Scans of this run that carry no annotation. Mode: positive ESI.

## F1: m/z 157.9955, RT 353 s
Peak|MZ|norm. int.
1|149.0194|9
2|148.0187|27
3|143.0402|14
4|143.0107|8
5|142.0777|7
6|133.9740|19
7|133.0518|8
8|131.9732|12
9|125.0019|58
10|123.1155|7
11|120.0227|15
12|116.9756|20
13|113.9655|9
14|111.0813|9
15|106.9928|20
16|104.0285|9
17|102.0917|15
18|97.0063|33
19|95.0871|8
20|93.0711|9
21|85.0670|11
22|84.0806|7
23|81.0690|9
24|78.9963|8
25|71.0475|10
26|69.0696|18
27|67.0546|8
28|63.0026|12
29|59.0679|10
30|59.0483|10
31|58.0644|100
32|57.0696|14
33|57.0330|11
34|56.9645|52
35|56.9417|7
36|55.0536|14

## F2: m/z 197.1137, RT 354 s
Peak|MZ|norm. int.
1|179.1069|12
2|176.0137|31
3|161.0959|3
4|158.0031|28
5|152.9978|6
6|148.0189|33
7|146.0290|6
8|143.0121|5
9|133.1013|7
10|131.9743|18
11|125.0025|100
12|120.0230|4
13|116.9763|60
14|113.9637|20
15|110.0083|5
16|107.0855|6
17|106.9918|71
18|97.0076|22
19|93.0697|4
20|91.0552|3
21|78.9971|8
22|72.9369|4

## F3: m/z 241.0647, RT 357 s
Peak|MZ|norm. int.
1|239.0893|5
2|202.9785|12
3|200.9729|5
4|200.2005|9
5|198.1204|9
6|197.9872|6
7|195.9656|7
8|184.9697|22
9|180.1124|8
10|176.9808|7
11|174.9405|6
12|174.0774|6
13|169.0860|7
14|166.9594|9
15|158.9646|6
16|140.1431|9
17|137.0593|5
18|136.1211|7
19|130.0076|5
20|124.1185|6
21|123.1306|7
22|123.1161|41
23|123.0810|5
24|121.1001|7
25|119.0856|6
26|105.0702|10
27|103.0749|5
28|95.0860|9
29|89.9639|5
30|84.0805|14
31|81.0693|34
32|59.0481|5
33|58.0708|13
34|58.0649|100
35|57.0691|11
36|46.0647|7

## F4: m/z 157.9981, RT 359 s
Peak|MZ|norm. int.
1|148.0182|17
2|141.0504|6
3|136.0390|6
4|132.9757|9
5|131.9733|9
6|131.0851|11
7|129.0694|11
8|128.0173|10
9|125.0024|39
10|123.1164|14
11|120.0239|13
12|117.0694|7
13|116.9757|8
14|115.9628|11
15|114.9695|5
16|113.9621|6
17|113.0942|9
18|113.0358|12
19|106.9917|39
20|102.0921|9
21|97.0079|36
22|95.0844|14
23|93.0686|5
24|87.0433|5
25|85.0645|18
26|85.0282|5
27|83.0848|9
28|81.0696|11
29|78.9968|7
30|72.9862|12
31|69.0703|6
32|67.0543|20
33|58.0651|87
34|57.0692|10
35|57.0327|9
36|56.9645|100

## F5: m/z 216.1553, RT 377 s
Peak|MZ|norm. int.
1|198.1484|7
2|192.9510|6
3|176.0133|95
4|170.1537|8
5|169.9488|13
6|167.9508|13
7|166.0295|8
8|158.0027|92
9|153.1274|9
10|152.9975|6
11|152.1432|11
12|151.9395|6
13|149.9406|12
14|148.0183|40
15|135.1168|16
16|134.9867|8
17|133.9273|11
18|131.9292|13
19|125.0023|100
20|116.9758|67
21|114.0915|7
22|111.1170|7
23|107.0850|11
24|106.9918|77
25|97.0662|7
26|97.0079|18
27|95.0857|6
28|93.0707|7
29|91.0548|6
30|83.0863|6
31|81.0690|11
32|79.0533|10
33|78.9965|9
34|69.0698|28
35|57.0699|9
36|55.0537|8

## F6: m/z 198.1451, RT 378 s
Peak|MZ|norm. int.
1|176.0134|38
2|158.0030|42
3|152.9980|7
4|148.0185|33
5|143.0132|4
6|139.0180|5
7|134.9863|5
8|131.9738|11
9|130.0082|3
10|128.9504|4
11|128.0188|3
12|125.0024|100
13|116.9760|74
14|113.9630|5
15|110.0083|3
16|106.9917|92
17|97.0077|28
18|78.9967|5
19|72.9860|4
20|69.0699|4

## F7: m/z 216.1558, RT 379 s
Peak|MZ|norm. int.
1|177.0175|4
2|176.0130|78
3|174.9562|4
4|170.1545|5
5|169.9482|7
6|167.9513|13
7|166.0293|5
8|159.0060|5
9|158.0024|85
10|153.1265|7
11|152.1430|7
12|149.9397|12
13|148.0184|31
14|143.0152|4
15|135.9257|5
16|135.1164|20
17|133.9273|18
18|132.0022|4
19|131.9296|14
20|130.0082|11
21|125.0025|100
22|120.0253|5
23|116.9760|57
24|107.0857|6
25|106.9916|95
26|100.0770|4
27|97.0655|6
28|97.0077|10
29|95.0857|4
30|93.0711|5
31|86.0608|6
32|79.0544|4
33|69.0698|19
34|67.0537|6
35|57.0696|6
36|55.0547|5

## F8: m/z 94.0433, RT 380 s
Peak|MZ|norm. int.
1|94.0454|43
2|92.0556|6
3|92.0447|12
4|90.0461|15
5|90.0376|13
6|89.0401|32
7|83.0377|6
8|81.0326|24
9|80.0341|100
10|79.0416|58
11|77.0404|7
12|71.0290|15
13|68.0485|5
14|67.0536|28
15|56.9644|5
16|54.0341|5
17|53.0374|20

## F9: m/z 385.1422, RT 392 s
Peak|MZ|norm. int.
1|385.1452|100
2|364.2357|11
3|363.2286|15
4|361.2160|17
5|360.2550|6
6|345.2053|8
7|343.2065|8
8|333.1866|9
9|322.0008|6
10|315.1703|6
11|309.1120|5
12|300.1182|8
13|299.1108|92
14|297.1805|9
15|291.0936|7
16|282.1036|13
17|281.0986|60
18|278.9977|5
19|277.1024|5
20|275.0769|7
21|235.1396|7
22|233.1079|5
23|231.0699|11
24|215.1282|8
25|213.0740|55
26|195.1045|6
27|195.0622|51
28|177.1263|8
29|159.1608|6
30|142.9845|6
31|123.1209|6
32|117.0902|7
33|97.1051|5
34|80.9475|6
35|74.9776|5
36|59.0489|50

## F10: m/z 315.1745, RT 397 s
Peak|MZ|norm. int.
1|315.1777|100
2|313.2350|4
3|300.2148|3
4|296.1104|2
5|295.1016|3
6|290.9176|3
7|275.9016|3
8|275.1631|3
9|275.1411|3
10|275.1234|3
11|275.1071|3
12|272.9429|3
13|257.9274|3
14|255.1577|13
15|252.0855|3
16|238.0103|2
17|235.0618|2
18|226.9408|2
19|222.9450|3
20|216.9046|5
21|206.0447|3
22|204.9485|2
23|179.1501|2
24|179.0723|2
25|173.1305|3
26|161.0944|4
27|157.0161|3
28|155.9874|3
29|154.9818|2
30|150.0321|3
31|147.0577|2
32|145.0659|3
33|117.0699|3
34|95.0852|4
35|71.0853|4
36|55.0534|4

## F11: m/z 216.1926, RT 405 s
Peak|MZ|norm. int.
1|199.0278|6
2|176.0131|100
3|169.9489|23
4|167.9508|13
5|166.0306|10
6|163.1481|11
7|159.1153|8
8|158.0029|78
9|151.9378|8
10|149.9400|12
11|148.0181|36
12|134.9864|6
13|133.9280|23
14|131.9296|16
15|130.0077|6
16|125.0020|92
17|121.1004|10
18|120.0230|5
19|116.9763|69
20|107.0857|8
21|106.9919|79
22|97.1015|17
23|97.0074|16
24|95.0859|8
25|93.0691|7
26|92.9011|8
27|90.9027|9
28|88.0141|5
29|83.0856|19
30|81.0699|16
31|72.9864|7
32|71.0855|8
33|69.0697|24
34|67.0544|13
35|57.0697|9
36|55.0538|28

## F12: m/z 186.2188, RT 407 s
Peak|MZ|norm. int.
1|186.2219|100
2|169.0468|3
3|168.0803|4
4|162.0078|6
5|146.9582|3
6|146.0299|6
7|144.1371|5
8|142.9307|3
9|142.0411|4
10|140.9962|4
11|138.9911|15
12|138.9635|3
13|132.9763|3
14|131.0484|4
15|125.9859|4
16|119.9764|4
17|118.9427|3
18|116.9738|3
19|113.9627|3
20|102.9694|5
21|97.0076|8
22|93.0685|5
23|88.9823|3
24|87.0471|3
25|85.1003|5
26|84.9596|42
27|81.0701|9
28|79.0548|5
29|71.0854|10
30|69.0699|6
31|68.0582|3
32|67.0542|8
33|58.0641|3
34|57.0696|17
35|55.0537|3
36|46.0653|18

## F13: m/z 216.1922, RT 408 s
Peak|MZ|norm. int.
1|177.0169|6
2|176.0134|79
3|169.9509|12
4|167.9513|11
5|159.1168|5
6|159.0776|9
7|158.0024|80
8|152.9977|7
9|151.9395|5
10|149.9402|7
11|148.0185|20
12|134.9874|5
13|133.9286|14
14|132.0047|7
15|131.9297|16
16|130.0087|8
17|125.0023|100
18|121.1003|6
19|116.9764|50
20|114.0908|5
21|111.0802|6
22|106.9921|75
23|100.0747|5
24|97.1015|10
25|97.0657|9
26|97.0080|12
27|95.0861|14
28|93.0711|5
29|83.0854|36
30|81.0703|14
31|72.0802|6
32|71.0489|5
33|69.0699|21
34|67.0536|5
35|57.0688|9
36|55.0539|20

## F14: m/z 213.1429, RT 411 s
Peak|MZ|norm. int.
1|190.9680|18
2|181.0899|14
3|172.9566|19
4|170.0860|14
5|169.9496|18
6|168.0831|14
7|167.9512|81
8|167.0829|91
9|162.0077|41
10|159.0767|15
11|158.0782|49
12|150.9434|15
13|150.0141|39
14|149.9408|55
15|149.0714|14
16|144.9346|19
17|143.9971|14
18|140.0661|49
19|138.9915|53
20|133.9294|21
21|132.0047|16
22|131.9298|100
23|131.0606|37
24|129.9324|26
25|128.9507|36
26|125.9860|41
27|107.0847|15
28|95.0857|19
29|90.9028|27
30|84.9594|97
31|83.0862|32
32|81.0697|16
33|69.0696|14
34|67.0545|17
35|55.0540|22
36|45.0333|30

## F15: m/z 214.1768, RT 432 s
Peak|MZ|norm. int.
1|176.0147|60
2|172.9556|17
3|170.0876|19
4|169.9516|15
5|167.9508|47
6|167.0826|88
7|162.0075|22
8|159.0769|22
9|158.0773|63
10|158.0026|90
11|151.9368|16
12|150.0143|36
13|149.9399|38
14|149.0724|29
15|148.0182|25
16|140.0661|35
17|138.9906|40
18|133.9285|51
19|132.0037|21
20|131.9298|92
21|131.0620|37
22|125.9863|19
23|125.0021|76
24|120.9810|14
25|119.0856|13
26|116.9761|68
27|106.9921|64
28|95.0854|100
29|89.0598|15
30|84.9597|69
31|83.0850|14
32|81.0698|54
33|69.0700|25
34|67.0539|41
35|57.0698|14
36|55.0531|14

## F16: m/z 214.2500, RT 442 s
Peak|MZ|norm. int.
1|214.2531|100
2|190.9664|7
3|181.0930|5
4|176.0129|32
5|170.0870|11
6|169.9525|9
7|167.9519|22
8|167.0827|33
9|159.0778|6
10|158.0776|49
11|158.0033|25
12|151.9381|8
13|150.0157|9
14|149.9410|10
15|149.0727|12
16|144.0626|5
17|141.0656|7
18|140.0668|30
19|138.9916|16
20|133.9273|9
21|132.0044|10
22|131.9297|34
23|131.0609|17
24|130.0081|6
25|125.0033|28
26|122.0562|10
27|120.9804|7
28|116.9759|31
29|106.9913|35
30|95.0856|7
31|90.9032|13
32|84.9592|20
33|81.0696|12
34|69.0698|10
35|57.0696|16
36|46.0649|10

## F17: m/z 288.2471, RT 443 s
Peak|MZ|norm. int.
1|286.2602|5
2|270.2810|23
3|245.1145|6
4|245.0771|5
5|242.2473|6
6|228.2043|14
7|227.2017|27
8|226.9279|6
9|207.0984|5
10|199.1468|5
11|173.1307|6
12|161.0950|5
13|159.1181|6
14|149.1352|5
15|148.0945|5
16|139.0755|9
17|133.1021|6
18|125.0027|6
19|123.1198|8
20|123.0813|5
21|122.0678|5
22|121.1018|11
23|119.0831|8
24|109.1022|7
25|106.0865|46
26|98.9836|6
27|97.0655|5
28|91.0551|10
29|88.0758|100
30|85.1005|11
31|81.0701|15
32|71.0851|19
33|70.0648|13
34|69.0695|11
35|57.0694|16
36|46.0652|7

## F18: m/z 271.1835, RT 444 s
Peak|MZ|norm. int.
1|271.1874|100
2|228.2379|5
3|212.9593|3
4|207.1732|4
5|199.9878|5
6|191.0488|4
7|189.1633|4
8|185.1322|3
9|177.1653|3
10|176.9727|6
11|175.1481|6
12|169.0694|3
13|161.1353|4
14|159.1165|6
15|157.1025|5
16|153.9565|3
17|149.1316|6
18|146.9611|15
19|137.1326|3
20|135.1160|6
21|133.1012|5
22|128.9505|7
23|126.9551|4
24|123.1161|6
25|121.1007|6
26|117.9345|9
27|109.1020|7
28|107.0860|9
29|97.0676|3
30|95.0855|9
31|93.0708|4
32|91.0551|3
33|83.0865|3
34|81.0700|9
35|69.0696|7
36|57.0695|9

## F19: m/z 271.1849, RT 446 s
Peak|MZ|norm. int.
1|271.1872|100
2|251.1056|17
3|233.0968|7
4|230.2490|6
5|212.9492|6
6|203.1797|8
7|191.1069|8
8|191.0027|5
9|176.9726|9
10|175.1481|7
11|171.1156|6
12|169.9770|13
13|161.1321|7
14|157.1027|10
15|153.9571|9
16|149.1323|10
17|147.1167|7
18|146.9614|17
19|144.9651|8
20|135.1162|8
21|133.1016|8
22|131.0857|13
23|128.9519|11
24|121.1014|16
25|119.0847|9
26|118.0723|6
27|107.0849|13
28|105.0703|8
29|95.0858|6
30|93.0703|5
31|83.0851|9
32|83.0482|6
33|81.0698|22
34|69.0699|9
35|59.0497|5
36|57.0706|6

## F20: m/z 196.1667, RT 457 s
Peak|MZ|norm. int.
1|196.1697|100
2|194.1175|5
3|176.0147|12
4|171.0484|5
5|158.1539|17
6|158.0035|16
7|154.9916|10
8|149.9844|6
9|148.0191|16
10|141.0013|4
11|136.0487|5
12|135.1159|4
13|135.0448|18
14|131.9740|49
15|125.0024|62
16|116.9762|34
17|115.9633|6
18|113.9639|48
19|110.0079|6
20|108.9587|5
21|107.0500|5
22|106.9916|53
23|97.0075|10
24|95.0860|16
25|93.0695|4
26|91.0540|4
27|89.0614|4
28|84.0797|4
29|81.0693|18
30|72.9373|10
31|69.0701|5
32|67.0545|6
33|57.0696|7
34|56.9647|4
35|55.0541|7
36|45.0332|5

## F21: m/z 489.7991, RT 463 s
Peak|MZ|norm. int.
1|448.3518|17
2|447.3464|58
3|187.1157|10
4|177.1135|16
5|173.1170|8
6|159.0849|9
7|158.0924|10
8|151.0848|16
9|147.1012|57
10|145.0672|17
11|143.0871|11
12|138.0874|15
13|133.0862|29
14|129.0902|15
15|124.0808|11
16|119.0511|16
17|117.0915|9
18|116.0742|33
19|115.0581|8
20|111.0478|8
21|109.0761|14
22|103.0752|85
23|102.0680|10
24|101.0605|8
25|93.0371|10
26|89.0598|62
27|87.0620|7
28|87.0438|28
29|85.0643|21
30|80.0537|7
31|73.0651|15
32|73.0287|33
33|59.0489|100
34|57.0340|9
35|45.0392|9
36|45.0332|37

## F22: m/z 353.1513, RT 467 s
Peak|MZ|norm. int.
1|337.1036|46
2|329.1148|19
3|328.1204|12
4|327.1251|12
5|308.0574|17
6|295.1028|22
7|203.1289|10
8|195.9931|12
9|194.9912|100
10|192.0049|12
11|190.0117|10
12|187.0010|15
13|184.9851|15
14|183.9945|12
15|182.9902|54
16|176.9787|65
17|168.9915|29
18|166.9958|44
19|166.9750|10
20|164.9803|17
21|159.1160|16
22|150.9793|24
23|149.9884|13
24|148.9838|56
25|147.1146|11
26|146.9683|31
27|135.1178|11
28|133.1001|11
29|118.9721|15
30|101.0602|17
31|95.0858|27
32|89.0608|20
33|85.1021|19
34|77.0411|10
35|74.0962|12
36|45.0339|19

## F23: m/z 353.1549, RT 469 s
Peak|MZ|norm. int.
1|353.1580|100
2|328.1259|5
3|327.1258|4
4|310.1153|4
5|309.1132|6
6|308.0561|3
7|301.2137|4
8|291.1047|3
9|287.0947|3
10|266.9103|4
11|237.0575|4
12|218.0038|6
13|206.0065|10
14|194.9907|24
15|187.0022|8
16|182.9896|22
17|176.9786|16
18|175.1487|3
19|173.0959|3
20|168.9901|11
21|166.9960|18
22|166.9762|4
23|161.1343|3
24|159.1160|3
25|150.9797|8
26|148.9837|7
27|146.9699|5
28|145.1019|5
29|121.0990|4
30|121.0634|5
31|118.9736|4
32|101.0574|4
33|91.0540|5
34|85.1015|7
35|74.0968|7
36|57.0705|6

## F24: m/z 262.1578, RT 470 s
Peak|MZ|norm. int.
1|219.1198|5
2|205.1219|4
3|204.1286|14
4|203.1252|100
5|201.1110|5
6|117.0696|19
7|92.0582|3
8|91.0549|29
9|81.0685|3
10|79.0205|18
11|61.0103|3

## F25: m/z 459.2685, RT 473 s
Peak|MZ|norm. int.
1|459.2751|19
2|441.2652|3
3|315.1427|9
4|301.1470|7
5|300.1518|17
6|299.1492|100
7|297.1339|10
8|282.1413|11
9|281.1387|25
10|279.1215|6
11|263.1281|17
12|203.1253|3
13|194.0295|4
14|185.0285|5
15|178.0349|3
16|173.0108|5
17|172.0146|7
18|171.0143|51
19|155.0188|18
20|154.0017|5
21|153.0033|19
22|138.0079|6
23|137.0083|39
24|133.0871|4
25|122.0132|7
26|121.0133|58
27|116.0736|3
28|91.0538|3
29|89.0596|6

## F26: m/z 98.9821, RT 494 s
Peak|MZ|norm. int.
1|98.9842|100
2|97.0487|1
3|80.9734|23
4|60.0525|1
5|60.0437|4
6|59.0600|1
7|59.0493|2
8|56.9651|1
9|56.0486|1

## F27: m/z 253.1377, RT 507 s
Peak|MZ|norm. int.
1|181.1214|20
2|175.1476|5
3|173.1305|5
4|167.0226|6
5|161.1322|9
6|159.1177|4
7|158.0272|11
8|149.1321|6
9|149.0118|7
10|144.1712|5
11|140.9998|13
12|140.0100|12
13|137.0975|5
14|135.1163|7
15|133.1002|8
16|131.0014|14
17|121.1003|11
18|119.0846|10
19|116.9942|15
20|109.1006|14
21|107.0856|11
22|105.0698|6
23|105.0442|5
24|101.0596|5
25|98.9840|100
26|97.1005|5
27|95.0859|15
28|93.0696|12
29|91.0543|7
30|84.9591|13
31|83.0856|15
32|81.0701|9
33|71.0494|7
34|69.0698|11
35|59.0484|10
36|57.0696|21

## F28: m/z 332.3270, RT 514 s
Peak|MZ|norm. int.
1|332.3309|88
2|241.2722|15
3|240.2686|83
4|149.0231|4
5|140.0103|3
6|116.9953|7
7|98.9840|97
8|92.0577|6
9|91.0544|100
10|58.0648|26

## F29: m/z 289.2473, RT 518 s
Peak|MZ|norm. int.
1|250.1781|12
2|243.1772|12
3|227.2016|32
4|215.1833|10
5|201.1645|13
6|175.1492|15
7|161.1326|12
8|159.1166|19
9|149.1325|21
10|137.1324|12
11|135.1162|12
12|133.1006|11
13|125.0967|12
14|123.1169|38
15|121.1015|29
16|119.0866|11
17|111.1170|15
18|109.1012|45
19|107.0859|16
20|106.0863|100
21|105.0712|14
22|98.9848|13
23|97.1017|11
24|95.0852|73
25|94.0754|15
26|93.0701|27
27|88.0762|85
28|85.0653|27
29|83.0853|18
30|81.0694|76
31|79.0545|16
32|70.0647|24
33|69.0700|22
34|67.0543|15
35|57.0688|15
36|55.0546|10

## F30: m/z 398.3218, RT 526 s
Peak|MZ|norm. int.
1|297.2969|15
2|296.2949|100
3|271.2410|16
4|215.1786|19
5|203.1810|15
6|201.1634|16
7|189.1639|22
8|187.1486|16
9|177.1632|13
10|175.1482|14
11|173.1336|17
12|163.1478|15
13|161.1327|28
14|159.1166|19
15|149.1319|19
16|147.1166|46
17|145.1005|26
18|135.1168|26
19|133.1010|27
20|133.0854|16
21|123.1168|23
22|121.1004|26
23|119.0853|44
24|109.1012|53
25|107.0860|23
26|105.0701|30
27|95.0856|57
28|93.0705|38
29|89.0598|30
30|83.0852|22
31|81.0697|94
32|79.0552|14
33|71.0851|13
34|69.0699|33
35|57.0703|16
36|45.0331|12

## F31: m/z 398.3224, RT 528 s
Peak|MZ|norm. int.
1|383.2209|23
2|311.2938|26
3|296.2957|33
4|284.2104|14
5|283.2053|58
6|271.2414|16
7|215.1790|13
8|201.1641|14
9|201.1279|19
10|199.1488|19
11|185.1321|14
12|173.1328|20
13|163.1485|16
14|161.1319|24
15|159.1168|29
16|149.1320|14
17|147.1177|27
18|145.1009|17
19|135.1168|33
20|133.1012|20
21|123.1167|30
22|121.1013|33
23|119.0848|40
24|109.1013|73
25|107.0855|21
26|105.0696|20
27|95.0856|44
28|93.0701|30
29|89.0598|19
30|83.0863|30
31|81.0695|100
32|71.0853|14
33|69.0698|25
34|57.0697|31
35|55.0544|17
36|45.0328|15

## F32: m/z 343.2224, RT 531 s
Peak|MZ|norm. int.
1|283.2060|11
2|255.2099|3
3|227.2010|3
4|199.1489|5
5|185.0956|3
6|174.9923|25
7|171.0808|5
8|140.0105|4
9|116.9942|6
10|98.9841|100
11|81.0697|6

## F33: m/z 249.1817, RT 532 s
Peak|MZ|norm. int.
1|208.1785|3
2|207.1741|18
3|189.1635|6
4|165.1266|3
5|162.0999|14
6|161.0963|100
7|160.1247|6
8|150.0675|18
9|147.1178|3
10|145.1015|4
11|133.1010|10
12|133.0644|10
13|123.0806|8
14|119.0846|5
15|118.0776|11
16|117.0701|3
17|98.9834|6
18|95.0857|3
19|83.0494|5
20|71.0859|5
21|57.0696|5
22|45.0332|7

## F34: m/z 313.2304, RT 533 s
Peak|MZ|norm. int.
1|275.1598|8
2|273.1876|8
3|270.2151|8
4|239.1687|4
5|237.2236|5
6|199.1110|5
7|193.1035|4
8|188.1131|4
9|187.1111|16
10|175.1121|6
11|169.1280|4
12|165.1262|5
13|161.1331|4
14|139.1112|4
15|135.1178|5
16|134.0809|43
17|133.1003|6
18|131.0857|4
19|116.0705|100
20|109.1022|7
21|106.0863|25
22|98.9840|11
23|95.0860|10
24|91.0543|9
25|88.0758|4
26|85.1025|8
27|83.0861|4
28|81.0699|12
29|79.0548|5
30|72.0447|4
31|71.0852|13
32|71.0476|5
33|69.0706|7
34|60.0807|4
35|55.0542|7
36|46.0652|8

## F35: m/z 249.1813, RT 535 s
Peak|MZ|norm. int.
1|207.1761|9
2|162.0998|14
3|161.0959|100
4|160.1243|10
5|151.0709|6
6|150.0672|30
7|145.1005|5
8|133.1008|8
9|133.0647|9
10|123.0799|3
11|119.0842|7
12|118.0777|18
13|117.0692|9
14|98.9842|7
15|81.0694|7
16|69.0698|6
17|57.0698|8
18|55.0543|4
19|45.0331|4

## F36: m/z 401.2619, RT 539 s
Peak|MZ|norm. int.
1|401.2664|100
2|368.1093|2
3|367.1074|4
4|353.0945|1
5|352.0858|2
6|343.2239|1
7|341.1272|2
8|340.1193|5
9|339.1134|2
10|335.0811|3
11|324.1188|1
12|323.1158|1
13|311.2930|2
14|306.0786|1
15|297.1349|2
16|296.2980|3
17|285.0145|1
18|283.2643|2
19|190.1656|2
20|163.0737|1
21|159.1180|1
22|147.1153|1
23|145.1034|1
24|135.1163|1
25|134.1047|2
26|133.1014|1
27|123.1163|1
28|119.0845|2
29|95.0854|1
30|95.0487|1
31|93.0705|1
32|81.0691|1
33|74.0967|4
34|71.0852|1
35|69.0702|2
36|59.0487|1

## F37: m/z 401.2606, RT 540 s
Peak|MZ|norm. int.
1|401.2664|100
2|399.2553|2
3|367.1169|1
4|359.2199|1
5|351.0397|1
6|341.1284|1
7|340.1218|2
8|336.0901|1
9|323.1193|2
10|311.2930|2
11|296.2967|1
12|287.0500|1
13|283.2630|1
14|205.1997|1
15|203.1808|1
16|175.1116|1
17|168.0662|1
18|159.1144|1
19|155.0746|1
20|137.0965|1
21|137.0584|2
22|135.1163|1
23|129.0190|1
24|125.0981|1
25|121.1011|1
26|109.1006|1
27|107.0488|1
28|95.0804|1
29|93.0710|1
30|83.0862|1
31|81.0697|3
32|79.0544|1
33|76.0763|1
34|73.0281|1
35|71.0494|1
36|69.0700|2

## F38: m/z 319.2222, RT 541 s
Peak|MZ|norm. int.
1|317.1937|14
2|277.1772|16
3|203.1069|14
4|199.1485|16
5|189.0930|12
6|185.1318|19
7|183.1160|15
8|177.0899|16
9|175.1468|12
10|175.0739|15
11|174.8611|13
12|173.0942|15
13|165.0891|13
14|163.0759|19
15|160.1209|14
16|149.0963|17
17|147.1167|26
18|145.1009|30
19|137.1327|20
20|133.1013|47
21|131.0859|21
22|123.1168|15
23|121.1019|24
24|119.0859|25
25|111.1167|17
26|109.1010|24
27|107.0853|30
28|105.0716|14
29|95.0856|20
30|81.0692|63
31|76.9956|23
32|74.9987|66
33|69.0695|100
34|57.0699|15
35|55.0544|20
36|46.0653|15

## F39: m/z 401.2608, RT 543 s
Peak|MZ|norm. int.
1|401.2659|100
2|399.3754|1
3|360.1862|1
4|311.2959|1
5|296.2966|1
6|249.1450|1
7|190.1687|1
8|185.0807|1
9|184.0749|1
10|183.1203|1
11|182.0917|1
12|161.1329|2
13|159.1205|1
14|151.1479|1
15|150.1310|1
16|147.0644|1
17|137.1332|1
18|137.0594|2
19|135.1167|1
20|129.0198|1
21|121.1008|1
22|110.1042|1
23|109.1004|3
24|107.0858|2
25|107.0499|1
26|97.1022|1
27|95.0849|1
28|93.0696|1
29|83.0865|1
30|81.0695|5
31|75.0989|1
32|69.0697|1
33|67.0543|1
34|58.0653|1
35|57.0691|1
36|46.0641|1

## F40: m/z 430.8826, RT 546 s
Peak|MZ|norm. int.
1|429.3069|3
2|389.2292|3
3|251.1056|3
4|212.9465|4
5|210.9514|9
6|208.9531|25
7|140.0102|6
8|135.1162|4
9|116.9947|15
10|112.9735|5
11|109.1011|5
12|98.9840|100
13|95.0854|3
14|91.0545|4
15|85.1010|3
16|81.0709|3
17|76.9962|4
18|74.9995|17
19|57.0697|5

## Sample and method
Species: Taonia atomaria
Acquired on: LCMS q-TOF
Extract: methanol surface dip (5 s)
Material: thallus surface
Dataset: Taonia atomaria intrathallE project LCMS pos
